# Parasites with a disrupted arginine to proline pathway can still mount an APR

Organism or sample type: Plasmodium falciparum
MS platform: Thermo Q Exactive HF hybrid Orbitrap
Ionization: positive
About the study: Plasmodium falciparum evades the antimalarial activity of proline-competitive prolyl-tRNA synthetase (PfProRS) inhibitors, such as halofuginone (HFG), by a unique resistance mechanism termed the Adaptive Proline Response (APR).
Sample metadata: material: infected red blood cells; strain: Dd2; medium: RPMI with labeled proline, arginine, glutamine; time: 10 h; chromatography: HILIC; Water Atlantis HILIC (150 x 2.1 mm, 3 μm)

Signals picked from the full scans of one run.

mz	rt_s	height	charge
199.188	95	5.6e5	-
158.027	96	1.2e6	-
216.085	96	6.5e5	-
141.000	96	4.6e5	-
118.065	97	4.4e5	-
758.219	99	3.9e5	-
688.587	100	3.6e5	1
610.183	100	1.1e6	1
662.572	100	8.1e5	1
684.201	100	7.2e5	1
158.027	101	1.1e6	-
686.570	101	7.8e5	1
636.555	101	2.9e6	1
638.571	101	2.7e6	1
339.288	101	2.1e6	1
660.555	101	1.7e6	1
658.539	101	1.0e6	1
612.555	101	9.2e5	1
640.588	101	7.8e5	1
341.304	101	5.1e5	1
684.554	101	5.0e5	1
337.273	101	4.9e5	-
610.539	101	7.8e5	1
536.165	101	1.4e6	1
663.452	101	8.9e5	1
632.523	102	6.6e5	-
634.539	102	2.1e6	1
125.090	102	1.3e6	-
447.346	102	1.1e6	1
313.273	102	7.2e5	-
608.524	102	3.3e5	1
149.023	103	1.5e6	-
682.361	103	1.3e6	1
172.115	103	9.8e5	-
419.315	104	3.6e5	-
336.325	104	7.0e5	1
371.315	104	4.5e5	1
409.182	104	7.7e5	1
391.283	105	2.4e6	1
249.184	105	4.5e5	1
363.252	105	7.3e5	1
377.228	106	3.7e5	-
403.304	106	4.6e5	1
171.138	106	1.4e6	1
528.425	106	1.4e6	1
526.410	106	5.5e5	1
530.441	106	5.3e5	1
669.628	106	3.4e5	1
383.330	106	1.6e6	1
149.023	107	2.5e6	1
196.169	107	3.0e6	-
172.115	107	1.9e6	1
502.410	107	8.7e5	1
279.158	107	6.5e5	-
283.262	107	4.3e5	1
163.075	108	1.5e6	1
251.046	108	7.6e5	-
425.304	108	5.4e5	1
313.143	108	5.1e5	1
343.153	108	5.1e5	1
321.166	108	3.6e5	-
116.053	108	5.0e5	-
255.231	109	5.2e5	1
713.654	109	4.9e5	1
327.077	109	3.7e5	1
531.407	109	2.4e6	1
512.300	109	1.5e6	-
546.285	109	9.2e5	1
229.143	109	4.7e5	1
196.169	109	2.8e6	-
269.247	109	5.2e5	1
149.060	109	5.0e5	-
707.604	110	7.5e5	-
76.179	110	3.9e5	-
447.382	110	1.3e6	1
730.680	110	9.1e5	1
683.607	110	6.1e5	1
513.303	110	5.0e5	-
478.315	110	4.2e5	1
241.216	110	3.6e5	1
438.226	110	4.5e5	1
149.096	111	1.7e6	1
708.608	111	3.4e5	-
657.592	111	2.6e6	1
250.987	111	1.6e6	-
270.279	111	1.1e6	1
295.226	111	3.3e5	-
182.962	111	3.3e5	-
223.988	111	1.2e6	1
227.200	111	5.0e5	1
421.316	111	4.1e5	-
610.539	111	3.7e5	1
638.571	112	9.7e5	1
612.555	112	7.7e5	1
376.258	112	5.0e5	-
640.587	112	4.3e5	1
135.080	113	1.5e6	-
196.169	113	2.8e6	-
393.285	113	1.3e6	1
203.091	113	8.7e5	1
